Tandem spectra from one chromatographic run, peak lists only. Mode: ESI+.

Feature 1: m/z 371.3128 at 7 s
59.0592 999
116.9617 505
129.0478 118
195.0241 864
232.9696 284
250.9799 130
292.9892 140
310.9671 206
328.9862 235
371.3137 91

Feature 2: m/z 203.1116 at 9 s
82.9988 786
101.0088 999
119.0212 164
125.0249 178
143.0157 202
143.0540 701
161.0282 262
161.9666 203
186.1187 166
203.1077 160

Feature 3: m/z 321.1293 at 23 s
112.8960 653
114.8930 266
138.9388 269
140.9371 117
220.9406 84
222.9878 81
238.9174 109
244.7933 122
246.7850 237
321.1318 999

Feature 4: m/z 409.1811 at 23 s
112.8948 279
114.8935 498
136.9405 185
210.8744 79
212.8695 257
234.9168 86
236.9125 57
308.8502 129
310.8475 999
409.1813 850

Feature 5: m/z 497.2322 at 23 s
136.9403 986
218.9433 606
234.9171 488
300.9476 291
316.9206 999
332.8953 165
398.9239 330
414.9011 59
437.0464 35
497.2337 489

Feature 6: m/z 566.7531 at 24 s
112.8971 718
114.8929 693
292.8783 350
294.8701 844
296.8698 337
310.8475 367
336.6896 347
466.7813 307
468.7770 999
566.7582 895

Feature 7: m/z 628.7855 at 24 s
112.8957 620
136.9408 571
234.9164 908
236.9134 557
292.8766 775
332.8915 608
334.8931 945
530.6429 999
530.8127 799
530.8432 687

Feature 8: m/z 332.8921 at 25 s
136.9404 999
234.9171 689
332.8934 177

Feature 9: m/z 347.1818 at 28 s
120.9672 69
136.9387 45
166.9496 125
249.0245 31
249.0546 46
249.0781 86
265.0530 34
287.0687 35
287.0926 48
347.1833 999

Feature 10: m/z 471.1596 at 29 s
84.9110 33
176.8738 105
232.9906 580
254.8967 42
261.1087 123
277.0826 999
373.1821 38
389.1528 39
453.1312 70
471.1613 904

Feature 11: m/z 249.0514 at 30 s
59.0626 52
100.0814 67
166.9562 316
172.1084 44
189.0947 185
212.8501 49
249.0501 999

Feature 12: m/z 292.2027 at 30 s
57.0725 353
101.0637 157
124.0916 260
125.0664 218
145.0974 141
155.1061 146
208.1456 999
209.1273 390
215.1216 600
218.1333 727

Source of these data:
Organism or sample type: Mus musculus
This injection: health: diabetic; material: Sciatic Nerve; genotype: db/db diabetic; method: positive ion mode
Study: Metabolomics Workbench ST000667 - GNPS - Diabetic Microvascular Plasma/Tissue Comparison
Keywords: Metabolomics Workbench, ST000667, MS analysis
